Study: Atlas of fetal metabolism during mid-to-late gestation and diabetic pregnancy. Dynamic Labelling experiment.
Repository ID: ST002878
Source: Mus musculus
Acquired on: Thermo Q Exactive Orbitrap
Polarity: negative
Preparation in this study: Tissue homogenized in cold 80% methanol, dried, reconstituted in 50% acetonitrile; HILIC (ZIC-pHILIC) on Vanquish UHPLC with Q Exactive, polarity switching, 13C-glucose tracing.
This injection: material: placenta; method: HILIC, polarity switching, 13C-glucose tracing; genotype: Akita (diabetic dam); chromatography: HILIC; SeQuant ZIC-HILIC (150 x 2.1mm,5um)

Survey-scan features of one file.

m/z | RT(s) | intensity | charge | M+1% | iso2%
194.0897 | 772 | 7.2e4 | - | - | -
229.0792 | 772 | 5.9e4 | - | - | -
502.9820 | 772 | 2.4e4 | - | - | -
168.0805 | 772 | 1.2e4 | - | - | -
461.1582 | 772 | 1.1e4 | - | - | -
145.0889 | 775 | 1.9e4 | - | - | -
631.0762 | 775 | 1.8e4 | - | - | -
381.2017 | 775 | 1.5e4 | - | - | -
480.0966 | 775 | 1.5e4 | - | - | -
446.0099 | 775 | 1.4e4 | - | - | -
343.0623 | 775 | 1.4e4 | - | - | -
213.0840 | 775 | 1.3e4 | - | - | -
291.0541 | 778 | 1.9e5 | - | - | -
357.0254 | 778 | 1.8e5 | 1 | 9 | -
115.9193 | 778 | 1.1e5 | - | - | -
397.0177 | 778 | 8.0e4 | - | - | -
459.1410 | 778 | 7.2e4 | - | - | -
300.0543 | 778 | 6.5e4 | - | - | -
265.0562 | 778 | 5.8e4 | - | - | -
251.0615 | 778 | 5.7e4 | - | - | -
146.0939 | 778 | 5.5e4 | - | - | -
419.1485 | 778 | 5.4e4 | - | - | -
353.1769 | 778 | 5.4e4 | - | - | -
525.1121 | 778 | 5.1e4 | - | - | -
462.9896 | 778 | 4.9e4 | - | - | -
223.0867 | 778 | 4.9e4 | - | - | -
181.0578 | 778 | 4.5e4 | - | - | -
235.1202 | 778 | 4.1e4 | - | - | -
307.0280 | 778 | 4.0e4 | - | - | -
230.0747 | 778 | 3.8e4 | - | - | -
269.0721 | 778 | 3.4e4 | - | - | -
356.1847 | 778 | 3.4e4 | - | - | -
287.0380 | 778 | 3.3e4 | - | - | -
141.0655 | 778 | 3.2e4 | - | - | -
565.1043 | 778 | 3.1e4 | - | - | -
440.1045 | 778 | 2.9e4 | - | - | -
448.9887 | 778 | 2.9e4 | - | - | -
334.1407 | 778 | 2.9e4 | - | - | -
374.1327 | 778 | 2.7e4 | - | - | -
457.0182 | 778 | 2.3e4 | - | - | -
482.9718 | 778 | 2.3e4 | - | - | -
321.0588 | 778 | 2.1e4 | - | - | -
205.0762 | 778 | 2.1e4 | - | - | -
199.0686 | 778 | 2.1e4 | - | - | -
504.9534 | 778 | 1.9e4 | - | - | -
427.0063 | 778 | 1.9e4 | - | - | -
582.9304 | 778 | 1.8e4 | - | - | -
267.0356 | 778 | 1.8e4 | - | - | -
393.0019 | 778 | 1.8e4 | - | - | -
379.0287 | 778 | 1.6e4 | - | - | -
475.1146 | 778 | 1.5e4 | - | - | -
604.9124 | 778 | 1.5e4 | - | - | -
541.0860 | 778 | 1.3e4 | - | - | -
235.1804 | 778 | 1.2e4 | - | - | -
164.0816 | 778 | 1.2e4 | - | - | -
262.1440 | 778 | 1.2e4 | - | - | -
478.9997 | 778 | 1.2e4 | - | - | -
172.1411 | 778 | 1.1e4 | - | - | -
546.0683 | 778 | 9.8e3 | - | - | -
175.0236 | 778 | 9.4e3 | - | - | -
126.0294 | 778 | 8.9e3 | - | - | -
143.0811 | 781 | 5.7e4 | - | - | -
372.9993 | 781 | 4.6e4 | - | - | -
337.1846 | 781 | 3.7e4 | - | - | -
144.0441 | 781 | 3.7e4 | - | - | -
406.0181 | 781 | 3.2e4 | - | - | -
412.9917 | 781 | 3.0e4 | - | - | -
488.9810 | 781 | 3.0e4 | - | - | -
327.0303 | 781 | 2.7e4 | - | - | -
329.1585 | 781 | 2.7e4 | - | - | -
340.0464 | 781 | 2.4e4 | - | - | -
145.1045 | 781 | 2.1e4 | - | - | -
263.0794 | 781 | 1.9e4 | - | - | -
294.1781 | 781 | 1.8e4 | - | - | -
478.9631 | 781 | 1.8e4 | - | - | -
225.0821 | 781 | 1.7e4 | - | - | -
165.0630 | 781 | 1.5e4 | - | - | -
386.1806 | 781 | 1.3e4 | - | - | -
363.0260 | 781 | 1.2e4 | - | - | -
379.0414 | 781 | 1.2e4 | - | - | -
241.0843 | 781 | 1.1e4 | - | - | -
510.9617 | 781 | 1.1e4 | - | - | -
260.1283 | 781 | 1.1e4 | - | - | -
271.2269 | 781 | 1.1e4 | - | - | -
210.0846 | 785 | 5.0e4 | - | - | -
331.0462 | 785 | 1.2e4 | - | - | -
255.0388 | 785 | 1.2e4 | - | - | -
145.0857 | 785 | 1.1e4 | - | - | -
125.0230 | 785 | 1.1e4 | - | - | -
239.0586 | 785 | 1.0e4 | - | - | -
126.0545 | 788 | 4.2e4 | - | - | -
186.1122 | 788 | 2.1e4 | - | - | -
172.9643 | 788 | 1.3e4 | - | - | -
110.0709 | 788 | 1.3e4 | - | - | -
568.9519 | 788 | 1.2e4 | - | - | -
215.0552 | 788 | 9.5e3 | - | - | -
234.9204 | 791 | 4.2e4 | - | - | -
257.9238 | 791 | 2.2e4 | - | - | -
199.1327 | 791 | 1.5e4 | - | - | -
90.0263 | 791 | 1.2e4 | - | - | -
